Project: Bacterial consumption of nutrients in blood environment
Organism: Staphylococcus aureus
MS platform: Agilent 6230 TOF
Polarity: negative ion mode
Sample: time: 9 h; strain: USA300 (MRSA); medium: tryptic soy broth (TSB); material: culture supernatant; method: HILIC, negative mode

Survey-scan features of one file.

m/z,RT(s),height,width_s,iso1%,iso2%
696.295,610,1.2e4,11,41,-
688.265,610,8.2e3,13,34,-
256.067,610,6.5e3,14,-,-
866.408,610,6.3e3,11,56,-
287.083,610,5.8e3,10,-,-
686.267,611,1.3e4,12,-,-
525.231,611,6.5e3,12,-,-
888.389,611,6.2e3,10,63,-
270.089,611,5.8e3,11,-,-
142.927,612,1.1e4,112,-,-
146.922,612,8.7e3,69,-,-
495.301,612,8.1e3,59,44,-
111.873,612,6.9e3,9,-,-
1037.982,612,5.6e3,8,-,-
288.075,613,1.9e4,18,19,36
393.153,613,1.4e4,11,29,40
335.106,613,9.8e3,11,-,-
137.967,613,8.9e3,85,-,-
479.192,613,6.3e3,14,-,-
403.159,613,5.9e3,27,-,-
413.130,613,5.5e3,15,-,-
601.276,614,1.7e4,11,35,14
409.182,614,1.3e4,13,29,-
380.132,614,5.7e3,15,-,-
366.092,615,2.7e4,17,-,-
1038.003,615,5.7e3,8,-,-
598.282,616,2.7e4,9,33,-
112.937,616,2.0e4,129,-,-
360.107,616,9.0e3,40,-,-
291.071,616,7.5e3,21,-,-
251.095,616,6.2e3,24,-,-
142.978,617,1.5e4,98,-,-
694.280,617,6.5e3,12,-,-
983.994,617,6.5e3,139,-,-
124.955,617,5.4e3,101,-,-
684.256,618,8.3e3,10,-,-
138.860,619,6.7e3,94,-,-
499.177,619,6.1e3,7,-,-
574.319,619,5.9e3,62,-,-
864.395,619,5.7e3,11,47,-
239.981,620,9.5e3,129,-,-
566.258,620,7.3e3,11,-,-
1021.612,620,6.8e3,7,69,-
115.920,621,1.6e4,107,-,-
1165.810,621,1.2e4,15,73,61
127.013,621,6.4e3,75,-,-
379.138,622,1.3e4,10,27,39
463.182,622,1.3e4,25,35,27
349.125,622,1.0e4,10,-,-
251.089,622,6.8e3,11,-,-
286.949,623,3.0e4,44,17,-
958.971,623,2.4e4,140,-,-
327.072,623,1.2e4,7,-,-
353.009,623,1.1e4,71,-,-
351.101,623,5.6e3,8,-,-
412.964,623,5.5e3,29,-,-
218.962,624,1.1e4,49,-,-
1065.926,624,1.1e4,109,49,17
160.914,624,8.0e3,58,-,-
365.034,624,7.3e3,60,-,-
268.036,624,6.3e3,66,-,-
208.932,625,2.9e4,44,-,-
296.053,625,1.4e4,28,-,-
411.055,625,1.1e4,72,-,-
186.001,625,7.9e3,47,-,-
240.092,625,5.6e3,87,-,-
210.967,626,4.6e4,64,10,8
92.927,626,2.7e4,82,-,-
94.924,626,1.8e4,80,-,-
357.133,626,8.3e3,16,-,-
90.135,626,7.9e3,11,-,-
248.038,626,7.7e3,64,-,-
155.011,627,3.1e4,64,-,-
296.889,627,5.5e3,86,-,-
136.886,628,3.2e4,86,11,-
454.183,628,3.2e4,18,20,-
296.980,628,7.3e3,51,-,-
351.088,628,5.8e3,6,-,-
146.965,629,1.7e4,23,-,-
571.496,629,1.0e4,69,-,-
182.030,629,9.6e3,52,-,-
403.179,629,8.7e3,15,-,-
111.873,629,6.8e3,12,-,-
252.061,630,2.2e4,21,-,-
595.142,630,1.1e4,10,-,-
157.009,630,1.0e4,59,-,-
1037.993,630,5.9e3,16,-,-
279.081,631,1.1e4,20,-,-
184.073,631,1.1e4,17,-,-
162.838,631,9.8e3,55,-,-
355.005,631,9.3e3,47,-,-
174.044,631,8.6e3,22,-,-
485.200,631,7.1e3,14,-,-
298.053,631,6.3e3,11,-,-
578.282,631,6.2e3,13,-,-
201.064,631,5.5e3,20,-,-
488.985,631,5.3e3,59,-,-
376.166,632,2.0e4,17,18,42
135.894,632,8.9e3,64,-,-
254.057,632,8.6e3,22,-,-
357.132,632,7.1e3,51,-,-
418.180,632,5.5e3,17,-,-
83.975,633,7.4e3,76,-,-
194.101,634,1.4e4,19,-,-
176.041,634,6.7e3,19,-,-
509.047,634,6.6e3,9,-,-
507.147,635,8.3e3,8,35,-
461.140,635,7.0e3,6,-,-
393.151,636,3.2e4,8,25,-
389.156,636,2.3e4,6,-,-
631.250,636,2.1e4,7,32,-
391.155,636,8.0e3,9,-,-
432.139,636,7.3e3,9,-,-
451.122,636,6.8e3,8,-,-
390.164,636,5.7e3,6,-,-
319.126,636,5.3e3,11,-,-
353.182,637,1.0e4,10,-,-
763.304,637,5.9e3,7,-,-
591.281,637,5.5e3,10,-,-
362.145,638,2.8e4,12,23,-
398.123,638,1.5e4,11,-,-
741.323,638,1.1e4,8,-,-
676.304,639,4.5e4,9,41,11
734.264,639,1.0e4,10,48,55
400.122,639,6.7e3,12,-,-
600.244,639,6.0e3,11,-,-
698.286,639,6.0e3,11,-,-
609.158,639,5.5e3,11,52,-
936.384,639,5.4e3,9,-,-
296.097,640,4.4e4,10,-,-
250.093,640,3.9e4,10,23,-
571.130,640,1.6e4,8,30,-
665.301,640,1.2e4,9,33,44
309.154,642,8.9e3,10,-,-
357.041,643,1.3e4,53,-,-
407.167,644,1.1e4,32,-,-
441.209,644,5.8e3,17,39,-
406.148,645,1.0e4,8,-,-
566.257,646,1.3e4,7,38,-
238.984,646,7.6e3,33,-,-
618.673,646,7.1e3,54,-,-
350.103,646,6.6e3,10,-,-
600.229,646,6.4e3,4,-,-
323.075,646,6.3e3,15,-,-
568.214,647,3.2e4,6,27,39
770.337,647,1.2e4,4,43,-
705.330,647,9.8e3,7,63,-
590.194,647,8.6e3,8,-,-
486.186,648,6.1e3,7,-,-
967.397,649,2.8e4,6,47,18
310.114,649,2.7e4,8,-,-
264.109,649,2.4e4,8,22,-
945.416,649,1.5e4,8,43,-
535.208,649,8.4e3,7,33,-
368.075,649,6.2e3,8,-,-
329.146,649,5.4e3,17,-,-
297.101,650,2.1e4,6,15,-
513.223,650,2.0e4,6,26,16
768.894,650,9.5e3,9,79,-
355.062,650,7.1e3,7,-,-
333.083,650,6.9e3,8,-,-
557.185,650,6.7e3,5,-,-
436.060,650,5.3e3,5,-,-
358.045,651,5.7e3,8,-,-
420.164,652,1.7e4,6,27,83
384.186,652,5.4e3,5,-,-
277.107,653,2.4e4,6,-,-
355.122,653,1.9e4,7,-,-
479.228,653,1.5e4,7,-,-
499.171,653,9.0e3,55,-,-
279.104,653,8.7e3,8,-,-
720.301,654,1.3e4,10,43,-
90.131,655,7.7e3,22,-,-
462.175,655,5.4e3,9,-,-
638.267,656,4.4e4,6,35,38
818.407,656,4.3e4,6,43,19
648.296,656,3.4e4,6,37,10
840.389,656,2.1e4,6,45,-
716.283,656,1.2e4,6,-,-
706.255,656,1.2e4,6,38,59
678.276,656,1.2e4,7,43,-
670.278,656,1.1e4,6,-,-
774.242,656,1.1e4,7,44,39
696.228,656,8.5e3,7,-,-
1183.610,656,7.6e3,5,73,-
898.349,656,7.6e3,5,-,-
784.270,656,7.3e3,7,-,-
764.212,656,5.5e3,6,-,-
306.082,658,8.3e3,52,-,-
697.240,658,7.8e3,8,52,-
351.083,658,7.1e3,33,-,-
686.256,658,7.0e3,8,70,-
291.121,659,2.0e4,7,19,-
369.137,659,1.4e4,6,23,-
493.242,659,9.1e3,8,-,-
571.130,659,7.5e3,6,-,-
424.167,659,5.3e3,21,-,-
140.985,660,3.1e4,104,-,-
204.969,660,1.3e4,88,-,-
209.971,660,7.4e3,82,-,-
